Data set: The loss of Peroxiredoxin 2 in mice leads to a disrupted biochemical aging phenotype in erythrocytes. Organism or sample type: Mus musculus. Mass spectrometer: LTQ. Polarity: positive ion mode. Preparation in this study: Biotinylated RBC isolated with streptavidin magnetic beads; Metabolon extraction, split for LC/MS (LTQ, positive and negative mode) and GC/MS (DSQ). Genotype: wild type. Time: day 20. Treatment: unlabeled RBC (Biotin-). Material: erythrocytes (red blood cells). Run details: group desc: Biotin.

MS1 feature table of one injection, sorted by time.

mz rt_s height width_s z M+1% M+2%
493.2 374 1.7e4 4 - - -
880.7 374 1.7e4 3 - - -
543.1 374 1.3e4 4 - - -
644.1 374 1.2e4 3 - - -
302.5 374 7.5e4 6 - - -
304.0 374 5.1e4 10 - - -
445.4 374 4.7e4 4 - - -
439.4 374 3.7e4 6 - - -
495.1 374 3.4e4 5 - - -
390.4 374 2.9e4 5 - - -
843.5 374 2.8e4 2 - - -
534.4 374 2.4e4 4 - - -
551.3 374 2.0e4 2 - - -
552.5 374 1.7e4 2 - - -
463.8 374 1.6e4 2 - - -
871.6 374 1.5e4 4 - - -
357.4 374 1.3e4 3 - - -
329.9 375 4.3e4 11 - - -
832.8 375 3.8e4 3 - - -
818.5 375 3.7e4 3 - - -
533.5 375 3.4e4 3 - - -
323.2 375 3.3e4 6 - - -
437.6 375 2.6e4 4 - - -
876.5 375 2.5e4 4 - - -
318.5 375 2.5e4 4 - - -
838.8 375 2.4e4 3 - - -
497.6 375 2.3e4 3 - - -
548.5 375 2.2e4 4 - - -
760.4 375 2.0e4 3 - - -
558.1 375 1.9e4 6 - - -
461.5 375 1.6e4 3 - - -
778.4 375 1.6e4 4 - - -
718.7 375 1.6e4 6 - - -
888.6 375 1.5e4 13 - - -
882.4 375 1.5e4 4 - - -
422.4 375 7.7e4 4 - - -
828.7 375 7.2e4 4 - - -
857.8 375 6.9e4 2 - - -
307.0 375 6.9e4 11 - - -
748.5 375 5.8e4 3 1 62 -
719.9 375 5.3e4 2 - - -
825.6 375 4.9e4 2 1 67 -
827.7 375 4.2e4 4 - - -
306.2 375 3.7e4 6 - - -
861.3 375 3.5e4 4 1 74 -
519.1 375 3.1e4 5 - - -
290.1 375 2.8e4 6 - - -
477.3 375 2.6e4 6 - - -
535.2 375 2.6e4 3 1 53 -
438.4 375 2.6e4 4 - - -
816.6 375 2.6e4 2 - - -
449.4 375 2.5e4 6 - - -
873.4 375 2.3e4 5 - - -
516.7 375 2.3e4 4 - - -
344.1 375 2.3e4 6 - - -
889.4 375 1.8e4 5 - - -
912.0 375 1.6e4 2 - - -
630.3 375 1.6e4 2 - - -
771.6 375 1.5e4 10 - - -
913.3 375 1.5e4 4 - - -
380.4 375 1.4e4 8 - - -
777.8 375 1.4e4 4 - - -
561.4 375 1.3e4 4 - - -
348.3 375 1.3e4 8 - - -
627.7 375 1.1e4 3 - - -
477.6 376 5.9e4 4 - - -
834.6 376 5.7e4 6 - - -
296.1 376 4.1e4 2 - - -
414.1 376 3.7e4 3 - - -
801.2 376 3.5e4 3 - - -
288.1 376 3.1e4 2 - - -
450.1 376 3.1e4 2 1 33 -
519.5 376 3.1e4 4 - - -
100.2 376 3.0e4 34 - - -
750.6 376 2.8e4 3 - - -
870.6 376 2.8e4 2 - - -
320.7 376 2.7e4 10 - - -
331.8 376 2.6e4 9 - - -
322.3 376 2.6e4 7 - - -
481.4 376 2.4e4 3 - - -
794.6 376 2.2e4 4 - - -
367.4 376 2.1e4 2 - - -
621.5 376 2.0e4 4 - - -
381.3 376 1.9e4 12 - - -
388.3 376 1.8e4 3 - - -
542.2 376 1.7e4 4 - - -
372.3 376 1.4e4 11 - - -
739.1 376 1.3e4 3 - - -
584.3 376 1.1e4 4 - - -
623.5 376 1.0e4 7 - - -
852.0 376 7.4e4 4 - - -
831.7 376 5.4e4 4 - - -
851.3 376 4.4e4 4 - - -
393.0 376 3.8e4 2 - - -
453.6 376 3.7e4 3 - - -
479.0 376 3.5e4 2 - - -
251.1 376 3.4e4 2 - - -
860.1 376 3.2e4 2 - - -
190.1 376 3.1e4 2 - - -
240.1 376 2.8e4 10 - - -
332.8 376 2.7e4 2 - - -
384.4 376 2.6e4 3 - - -
531.7 376 2.3e4 2 - - -
405.6 376 2.2e4 8 - - -
508.8 376 2.1e4 4 - - -
517.5 376 1.9e4 3 - - -
471.3 376 1.5e4 4 - - -
636.8 376 1.4e4 3 1 64 -
346.5 376 1.4e4 8 - - -
664.4 376 1.2e4 5 - - -
360.3 376 7.8e4 2 - - -
433.1 376 7.1e4 2 - - -
822.4 376 5.9e4 3 - - -
104.2 376 5.8e4 2 - - -
431.4 376 5.5e4 3 - - -
792.5 376 5.4e4 3 1 48 -
527.3 376 4.4e4 4 - - -
305.0 376 4.3e4 2 - - -
322.7 376 4.3e4 4 - - -
432.3 376 4.1e4 3 - - -
300.2 376 3.8e4 5 - - -
849.7 376 3.4e4 4 - - -
821.3 376 3.4e4 2 - - -
838.2 376 3.3e4 2 - - -
318.9 376 3.1e4 7 - - -
301.1 376 3.1e4 6 - - -
311.2 376 3.1e4 2 - - -
294.1 376 2.9e4 10 - - -
523.2 376 2.7e4 3 - - -
375.1 376 2.5e4 3 - - -
863.2 376 2.4e4 3 1 66 -
343.2 376 2.2e4 4 - - -
842.4 376 2.1e4 6 - - -
706.4 376 2.1e4 3 - - -
502.7 376 2.1e4 2 - - -
345.0 376 2.1e4 2 - - -
289.1 376 2.0e4 6 - - -
346.0 376 1.9e4 6 - - -
373.4 376 1.9e4 2 - - -
690.5 376 1.8e4 3 - - -
277.1 376 1.6e4 8 - - -
429.2 376 1.6e4 8 - - -
917.1 376 1.5e4 2 - - -
472.5 376 1.5e4 4 - - -
723.3 376 1.4e4 3 - - -
457.2 376 1.4e4 4 - - -
684.2 376 1.4e4 3 - - -
901.4 376 1.3e4 6 - - -
689.6 376 1.3e4 3 - - -
585.9 376 1.2e4 4 - - -
539.0 376 1.2e4 4 - - -
672.0 376 1.1e4 5 - - -
458.4 376 1.1e4 4 - - -
179.1 377 6.5e4 11 - - -
302.0 377 4.1e4 4 - - -
608.1 377 4.0e4 3 - - -
496.0 377 3.3e4 3 - - -
235.1 377 2.5e4 4 - - -
400.6 377 2.5e4 2 - - -
267.1 377 2.4e4 10 - - -
741.1 377 2.1e4 2 - - -
741.9 377 2.0e4 8 - - -
361.9 377 1.7e4 3 - - -
305.7 377 1.6e4 6 - - -
538.0 377 1.6e4 3 - - -
341.3 377 1.3e4 6 - - -
597.4 377 1.3e4 4 - - -
804.8 377 7.3e4 6 - - -
406.6 377 2.9e4 4 - - -
312.4 377 2.9e4 5 - - -
506.5 377 2.6e4 4 - - -
308.1 377 2.6e4 11 - - -
244.2 377 2.3e4 13 - - -
874.2 377 2.1e4 5 - - -
507.5 377 1.9e4 3 - - -
468.2 377 1.2e4 2 - - -
426.1 378 8.0e4 3 - - -
234.1 378 7.4e4 8 - - -
226.1 378 3.2e4 11 - - -
808.1 378 2.9e4 4 - - -
334.3 378 2.1e4 8 - - -
832.2 378 1.9e4 2 - - -
428.8 378 1.6e4 5 - - -
904.1 378 1.4e4 2 - - -
574.0 378 1.2e4 4 - - -
203.0 378 7.2e4 23 - - -
130.2 378 5.2e4 4 - - -
318.1 378 2.6e4 5 - - -
220.9 378 2.4e4 14 - - -
293.1 378 2.0e4 15 - - -
291.0 378 1.8e4 8 - - -
261.1 378 1.7e4 9 - - -
476.3 378 1.1e4 6 - - -
422.2 378 1.0e4 5 - - -
401.4 378 7.7e4 19 - - -
229.1 378 5.8e4 7 - - -
257.1 378 3.9e4 10 - - -
232.2 378 3.7e4 10 - - -
213.0 378 3.6e4 17 - - -
219.0 378 3.4e4 12 - - -
